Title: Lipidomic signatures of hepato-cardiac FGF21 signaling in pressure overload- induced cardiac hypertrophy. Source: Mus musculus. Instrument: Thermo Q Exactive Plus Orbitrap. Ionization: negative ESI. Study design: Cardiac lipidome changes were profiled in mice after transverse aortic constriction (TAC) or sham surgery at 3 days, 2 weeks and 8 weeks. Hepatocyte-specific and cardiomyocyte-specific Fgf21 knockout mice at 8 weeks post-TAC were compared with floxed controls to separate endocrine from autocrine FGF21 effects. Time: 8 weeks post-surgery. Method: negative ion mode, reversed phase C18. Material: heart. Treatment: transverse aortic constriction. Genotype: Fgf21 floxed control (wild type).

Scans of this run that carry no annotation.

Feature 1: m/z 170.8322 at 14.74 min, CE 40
>30%: 61.987,170.832. 5-30%: 92.994,104.994,142.991,151.000. <5%: 56.969,70.026,102.999,120.989,124.893,133.011.

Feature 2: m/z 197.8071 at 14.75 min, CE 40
>30%: 61.987. 5-30%: 160.841,162.838,197.807. <5%: 119.922.

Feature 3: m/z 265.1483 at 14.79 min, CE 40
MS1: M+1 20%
>30%: 96.959,265.148. 5-30%: 178.991,216.989,244.985. <5%: 79.956,128.995,140.995,176.994,204.991,205.009,224.998,245.006.

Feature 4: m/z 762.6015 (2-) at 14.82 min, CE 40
>30%: 109.040,118.360,169.654,238.153,297.333,580.718,1059.159,1324.333,1343.237,1456.394.

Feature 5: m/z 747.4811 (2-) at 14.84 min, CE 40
>30%: 279.233. 5-30%: 152.995,280.237,327.235,415.227,423.327. <5%: 194.890,283.243,381.062,416.228,463.223,558.171,701.615,1347.766.

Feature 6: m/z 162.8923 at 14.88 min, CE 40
>30%: 162.893. 5-30%: 92.994,142.992,145.889. <5%: 61.987,68.994,79.956,91.017,94.993,116.920,118.991,119.013,121.039,135.044.

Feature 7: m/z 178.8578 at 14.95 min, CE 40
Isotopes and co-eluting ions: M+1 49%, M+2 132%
>30%: 178.858. 5-30%: 161.885,162.892. <5%: 90.996,92.994,111.003,116.920,130.992,134.987,136.907,158.988,159.005.

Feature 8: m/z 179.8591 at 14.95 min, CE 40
>30%: 179.858. <5%: 129.943,135.055,136.076,147.891.

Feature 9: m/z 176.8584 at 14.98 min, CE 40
>30%: 176.858. 5-30%: 92.994,159.884,160.892. <5%: 65.919,113.001,115.920,116.994,128.995,133.064,137.001,156.990,157.009,160.171.

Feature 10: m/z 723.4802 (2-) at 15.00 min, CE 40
>30%: 279.233. 5-30%: 152.995,280.235,415.227. <5%: 283.265,751.488,1167.720.

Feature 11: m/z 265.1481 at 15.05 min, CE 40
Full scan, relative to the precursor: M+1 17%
>30%: 96.959,265.148. 5-30%: 216.990,244.985. <5%: 68.994,128.994,156.988,178.991,204.991,224.998.

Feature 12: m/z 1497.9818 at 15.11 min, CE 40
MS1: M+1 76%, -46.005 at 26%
>30%: 152.995,279.233,415.227,697.484,743.468,1497.982. 5-30%: 281.248,417.240,433.236,695.467,745.485. <5%: 327.234,463.227,833.476.

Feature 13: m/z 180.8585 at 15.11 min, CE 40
>30%: 180.858. 5-30%: 163.887. <5%: 68.994,79.956,92.992,108.989,130.991,132.989,136.982,139.075,140.995,160.984,161.001,164.895.

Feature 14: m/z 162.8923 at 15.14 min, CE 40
>30%: 162.893. 5-30%: 92.994,142.992,145.890. <5%: 68.994,69.981,79.956,91.018,114.999,116.920,118.991,119.013,119.049,143.010.

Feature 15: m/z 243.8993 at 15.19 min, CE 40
>30%: 61.987. 5-30%: 159.893,197.906,243.900. <5%: 115.919,151.913.

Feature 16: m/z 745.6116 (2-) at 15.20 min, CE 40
>30%: 435.037,699.603,1091.969,1388.340. 5-30%: 106.650,211.617,479.234.

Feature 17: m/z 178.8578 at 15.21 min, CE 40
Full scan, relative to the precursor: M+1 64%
>30%: 178.858. 5-30%: 161.885,162.892. <5%: 90.997,92.994,111.004,116.920,130.991,134.987,139.000,151.075,158.987,159.005.

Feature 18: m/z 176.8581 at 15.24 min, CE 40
>30%: 176.858. 5-30%: 92.994,159.884,160.892. <5%: 67.038,67.100,113.001,115.919,116.994,128.994,137.001,144.890,156.990,157.009.

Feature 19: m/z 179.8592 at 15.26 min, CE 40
>30%: 179.859. <5%: 65.958,115.080,135.055,136.076,147.891.

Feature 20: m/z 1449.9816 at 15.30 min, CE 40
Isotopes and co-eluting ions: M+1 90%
>30%: 152.995,279.233,415.226,695.468,697.483,1449.982. 5-30%: 281.248,433.236,833.476. <5%: 280.237,417.242,751.494,753.510,831.459.

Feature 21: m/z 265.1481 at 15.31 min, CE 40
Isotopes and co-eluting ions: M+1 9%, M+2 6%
>30%: 96.959,265.148. 5-30%: 216.989,244.984. <5%: 68.994,79.956,128.995,156.990,176.995,178.992,204.991,224.997,245.006.

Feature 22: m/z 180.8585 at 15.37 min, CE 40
>30%: 180.858. <5%: 68.994,79.956,92.993,132.989,136.982,140.995,160.985,161.001,163.887,164.895.

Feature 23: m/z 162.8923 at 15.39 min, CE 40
>30%: 162.893. 5-30%: 92.994,142.992,145.890. <5%: 68.994,79.956,91.018,114.999,116.920,118.991,119.013,119.049,121.039,143.010.

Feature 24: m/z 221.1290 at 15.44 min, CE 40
>30%: 61.987,94.065,136.076,144.897,154.992,159.884,160.892,176.107,221.130. 5-30%: 161.893,174.880,177.034,188.888,200.997.

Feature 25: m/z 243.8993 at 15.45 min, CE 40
>30%: 61.987. 5-30%: 197.906,243.900. <5%: 115.919,151.912,159.893.

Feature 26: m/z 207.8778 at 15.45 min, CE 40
>30%: 161.885. 5-30%: 207.878. <5%: 164.895.

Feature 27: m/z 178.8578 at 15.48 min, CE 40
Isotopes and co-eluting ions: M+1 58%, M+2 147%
>30%: 178.858. 5-30%: 161.885,162.893. <5%: 90.997,92.994,111.004,116.920,119.013,130.992,134.987.

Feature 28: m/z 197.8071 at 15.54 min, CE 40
>30%: 61.987,162.838,197.807. 5-30%: 160.841.

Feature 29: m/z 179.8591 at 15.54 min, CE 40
>30%: 179.859. <5%: 62.067,135.056,136.076,147.892.

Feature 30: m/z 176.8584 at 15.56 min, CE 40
>30%: 176.858. 5-30%: 92.994,159.884,160.892. <5%: 108.081,113.001,115.919,116.994,125.971,128.994,137.001,149.023,156.990.

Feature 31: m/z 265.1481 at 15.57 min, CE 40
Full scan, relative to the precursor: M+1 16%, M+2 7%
>30%: 96.959,265.148. 5-30%: 216.988,244.985. <5%: 68.994,74.023,79.955,176.995,178.992,204.990,224.998,245.005.

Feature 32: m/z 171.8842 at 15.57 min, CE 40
>30%: 58.028,61.987,125.891,128.107,130.086. 5-30%: 112.075,154.086. <5%: 134.864,136.862,171.883.

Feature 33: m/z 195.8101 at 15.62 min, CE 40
>30%: 61.987,160.841,195.810. 5-30%: 163.889. <5%: 179.858.

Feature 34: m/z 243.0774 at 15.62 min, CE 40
>30%: 61.987,99.924,158.892,199.087,199.850,243.078. 5-30%: 128.995,159.055,159.893,197.906. <5%: 160.892,202.992,223.000,223.018.

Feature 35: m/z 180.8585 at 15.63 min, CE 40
>30%: 180.858. <5%: 68.994,79.956,92.992,104.995,116.994,132.989,136.983,140.995,160.985,161.002,163.887,164.895.

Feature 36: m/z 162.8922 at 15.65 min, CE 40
>30%: 162.893. 5-30%: 92.994,116.920,142.992,145.889. <5%: 61.987,68.994,79.956,91.018,94.992,114.999,118.991,119.049,121.039.

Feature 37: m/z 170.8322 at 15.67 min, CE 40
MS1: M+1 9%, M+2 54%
>30%: 61.987,170.832. 5-30%: 92.994,104.994,142.992. <5%: 82.992,102.998,111.004,114.089,120.989,124.893,127.075,151.000.

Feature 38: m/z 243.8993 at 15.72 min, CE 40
>30%: 61.987. 5-30%: 197.906,243.900. <5%: 115.919,119.922,151.912,159.893.

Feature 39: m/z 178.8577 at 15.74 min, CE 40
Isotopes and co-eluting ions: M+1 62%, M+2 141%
>30%: 178.858. 5-30%: 161.885. <5%: 90.997,92.994,116.920,130.992,134.987,158.987,159.006,162.892.

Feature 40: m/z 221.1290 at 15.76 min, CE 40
>30%: 61.987,94.065,136.076,144.897,159.884,160.892,176.107,221.131. 5-30%: 133.044,154.991,174.879,177.034,188.887,200.997.

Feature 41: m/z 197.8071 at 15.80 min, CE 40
>30%: 61.987,160.841,162.838,197.807.

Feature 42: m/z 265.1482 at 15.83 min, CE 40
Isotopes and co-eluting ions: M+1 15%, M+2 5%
>30%: 96.959,265.148. 5-30%: 216.989,244.985. <5%: 69.991,79.956,128.994,176.996,178.992,204.990,245.025.

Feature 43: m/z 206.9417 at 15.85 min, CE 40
>30%: 160.885,164.895,174.860. 5-30%: 116.994,118.992,143.049,166.992,186.999,206.942. <5%: 92.994,148.900,161.884,162.982,171.881.

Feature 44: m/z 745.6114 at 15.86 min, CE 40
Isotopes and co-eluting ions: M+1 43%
>30%: 55.901,61.987,70.365,72.807,76.255,80.161,83.579,116.768,193.169,309.510.

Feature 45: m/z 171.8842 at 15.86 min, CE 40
>30%: 58.028,61.987,125.891,128.107,130.086. 5-30%: 112.075,154.086,171.883. <5%: 59.012,134.864,136.862.

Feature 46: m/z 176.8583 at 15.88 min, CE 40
>30%: 176.858. 5-30%: 92.994,159.884. <5%: 113.000,114.914,115.919,128.995,135.064,141.867,156.990,160.892.

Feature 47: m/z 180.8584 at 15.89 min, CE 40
>30%: 180.858. <5%: 68.994,79.956,92.992,115.920,132.990,136.982,140.995,160.985,161.001,163.887,164.895.

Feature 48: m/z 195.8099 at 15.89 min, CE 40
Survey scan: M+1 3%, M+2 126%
>30%: 61.987,160.841,195.810. <5%: 163.888.

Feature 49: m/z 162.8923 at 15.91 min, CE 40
>30%: 162.893. 5-30%: 92.994,116.919,142.991,145.889. <5%: 61.987,68.994,79.956,91.017,94.993,114.999,118.992,119.049,121.039.

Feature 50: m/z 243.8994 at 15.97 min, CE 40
>30%: 61.987. 5-30%: 197.906,243.900. <5%: 151.912,159.893.

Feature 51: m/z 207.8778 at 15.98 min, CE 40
>30%: 161.885. 5-30%: 207.878.

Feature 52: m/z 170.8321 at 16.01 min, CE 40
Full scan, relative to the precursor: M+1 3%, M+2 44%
>30%: 170.832. 5-30%: 61.987,92.994,104.994,124.893,142.991. <5%: 70.048,87.004,96.888,102.999,120.989,123.005,130.993,151.000.

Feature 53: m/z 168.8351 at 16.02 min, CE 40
>30%: 168.835. 5-30%: 92.994,120.989,125.096,128.994. <5%: 54.024,63.920,70.992,83.048,97.064,115.920,128.071,148.985,149.002.

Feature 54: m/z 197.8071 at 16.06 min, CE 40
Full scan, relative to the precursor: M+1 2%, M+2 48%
>30%: 61.987,160.841,162.838,197.807.

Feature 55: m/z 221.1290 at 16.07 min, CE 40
>30%: 61.987,94.065,136.076,144.897,154.992,159.884,160.892,176.107,221.130. 5-30%: 133.044,161.893,174.880,188.887,200.997.

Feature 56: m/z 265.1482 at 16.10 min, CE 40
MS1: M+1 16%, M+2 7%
>30%: 96.959,265.148. 5-30%: 216.990,244.985. <5%: 58.028,69.970,79.955,116.994,128.994,178.991,204.991,224.997.

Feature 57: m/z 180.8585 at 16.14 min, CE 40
>30%: 180.858. <5%: 68.994,79.956,92.992,94.993,116.995,132.989,136.982,139.075,140.995,160.985,161.001,163.887,164.895.

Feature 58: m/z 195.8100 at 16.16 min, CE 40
>30%: 61.987,160.841,195.810. 5-30%: 163.889. <5%: 158.846.

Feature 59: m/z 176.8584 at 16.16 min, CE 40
>30%: 176.858. 5-30%: 92.994,159.884,160.892. <5%: 113.001,115.919,116.994,128.995,137.001,141.867,146.861,149.059,156.990,162.043.

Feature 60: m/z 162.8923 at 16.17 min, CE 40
>30%: 162.893. 5-30%: 92.994,142.992,145.890. <5%: 61.987,68.994,79.956,91.018,94.992,114.999,116.919,118.991,119.013,119.049.

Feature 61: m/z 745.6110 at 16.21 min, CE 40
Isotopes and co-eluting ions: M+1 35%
>30%: 61.987,181.137,369.226,384.194,442.035,475.087,485.124,699.608.

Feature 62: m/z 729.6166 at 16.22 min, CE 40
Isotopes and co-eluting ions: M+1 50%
>30%: 88.890,113.067,115.940,156.183,553.468,667.899.

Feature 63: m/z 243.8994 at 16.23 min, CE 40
>30%: 61.987. 5-30%: 197.906,243.900. <5%: 151.912,159.893.

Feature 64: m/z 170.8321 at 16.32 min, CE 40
>30%: 170.832. 5-30%: 61.987,92.994,104.994,142.991. <5%: 82.992,87.003,102.998,111.004,120.990,124.893,127.076,130.994,151.000.

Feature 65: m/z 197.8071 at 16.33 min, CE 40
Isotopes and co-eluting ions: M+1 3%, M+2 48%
>30%: 61.987,160.841,162.838,197.807.

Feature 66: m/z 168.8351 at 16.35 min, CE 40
>30%: 168.835. 5-30%: 92.994,120.990,128.995,149.001. <5%: 68.994,102.055,128.070.

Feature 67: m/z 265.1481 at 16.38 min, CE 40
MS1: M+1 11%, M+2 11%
>30%: 96.959,265.148. 5-30%: 216.989,244.985. <5%: 68.994,79.956,178.992,204.990,224.997.

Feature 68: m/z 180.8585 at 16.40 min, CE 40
>30%: 180.858. <5%: 68.994,79.956,92.993,94.993,113.002,132.989,136.982,140.996,160.985,161.001,163.886,164.895.

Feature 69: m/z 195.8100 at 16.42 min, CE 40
>30%: 61.987,160.841,195.810. <5%: 158.846,163.889.

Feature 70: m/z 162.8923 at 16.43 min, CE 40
>30%: 162.893. 5-30%: 92.994,142.992,145.890. <5%: 61.987,68.994,79.956,91.018,94.992,116.919,118.991,119.013,119.049,121.040.

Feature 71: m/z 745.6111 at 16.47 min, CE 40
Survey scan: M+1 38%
>30%: 61.987,70.014,79.915,187.223,278.307,360.005,699.596.

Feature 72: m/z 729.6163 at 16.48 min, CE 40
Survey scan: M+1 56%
>30%: 53.910,61.987,63.073,312.770,376.995,711.116.

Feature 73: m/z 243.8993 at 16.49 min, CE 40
>30%: 61.987. 5-30%: 159.893,197.906,243.900. <5%: 115.919,151.913.

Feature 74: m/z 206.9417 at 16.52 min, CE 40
>30%: 164.895,174.860. 5-30%: 116.994,118.992,143.049,160.885,162.982,186.998,206.942. <5%: 79.956,92.994,139.891,166.991,171.881.

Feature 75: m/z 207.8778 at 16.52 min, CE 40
>30%: 161.885. 5-30%: 207.878. <5%: 164.895.

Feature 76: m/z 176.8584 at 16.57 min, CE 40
>30%: 176.858. 5-30%: 92.994,159.884,160.892. <5%: 57.916,80.893,109.046,113.001,115.919,116.994,128.994,137.002,141.867,144.890.

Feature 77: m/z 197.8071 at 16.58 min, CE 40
>30%: 61.987,160.841,162.838,197.807.

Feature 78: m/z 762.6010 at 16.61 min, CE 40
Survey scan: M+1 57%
>30%: 61.987. <5%: 56.521,56.600,57.256,58.541,96.515,104.804,167.584,252.673,338.432,379.101,597.423.

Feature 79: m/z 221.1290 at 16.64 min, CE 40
>30%: 61.987,94.065,136.076,144.897,154.992,159.884,160.892,176.107,221.130. 5-30%: 133.044,174.879,177.034,180.992,188.887.

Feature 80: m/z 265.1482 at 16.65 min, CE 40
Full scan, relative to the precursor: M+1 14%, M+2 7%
>30%: 96.959,265.148. 5-30%: 216.989,244.985. <5%: 68.994,74.023,79.956,128.994,178.992,204.991,224.997,245.006.

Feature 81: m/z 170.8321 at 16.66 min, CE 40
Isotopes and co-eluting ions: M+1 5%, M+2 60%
>30%: 170.832. 5-30%: 61.987,92.994,102.998,104.994,120.989,142.992,151.000. <5%: 82.992,87.004,124.893,127.075,130.994.

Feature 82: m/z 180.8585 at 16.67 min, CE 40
>30%: 180.858. <5%: 68.994,79.956,92.992,132.989,136.982,140.995,160.985,161.001,163.887,164.895.

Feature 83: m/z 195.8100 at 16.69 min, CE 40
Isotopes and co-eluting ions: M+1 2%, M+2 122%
>30%: 160.841,195.810. 5-30%: 61.987. <5%: 158.846,163.889.

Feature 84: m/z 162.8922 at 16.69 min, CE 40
>30%: 162.893. 5-30%: 92.994,116.920,142.992,145.890. <5%: 61.987,68.994,79.956,91.018,94.993,114.999,118.991,119.049,121.040.

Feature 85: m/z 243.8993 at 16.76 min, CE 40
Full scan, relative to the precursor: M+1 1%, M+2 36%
>30%: 61.987. 5-30%: 159.893,197.906,243.900. <5%: 115.919,151.912.

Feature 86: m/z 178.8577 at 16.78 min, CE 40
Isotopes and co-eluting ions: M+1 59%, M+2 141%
>30%: 178.858. 5-30%: 161.885,162.892. <5%: 90.997,92.994,111.004,116.919,130.991,134.059,134.987,135.044,138.999,143.864,159.005.

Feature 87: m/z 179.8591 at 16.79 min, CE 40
>30%: 179.858. <5%: 135.055,144.870.

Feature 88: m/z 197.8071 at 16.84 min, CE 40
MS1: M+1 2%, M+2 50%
>30%: 61.987,160.841,162.838,197.807.

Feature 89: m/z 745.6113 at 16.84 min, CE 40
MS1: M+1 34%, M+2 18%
>30%: 61.987,154.001,181.797,597.707.

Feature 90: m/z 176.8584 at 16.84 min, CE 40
>30%: 176.858. 5-30%: 92.994,159.884,160.892. <5%: 69.919,113.001,115.919,116.995,128.994,137.001,141.867,144.890,156.990,157.009.

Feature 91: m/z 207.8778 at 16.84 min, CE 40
>30%: 161.885. 5-30%: 207.878. <5%: 164.894.
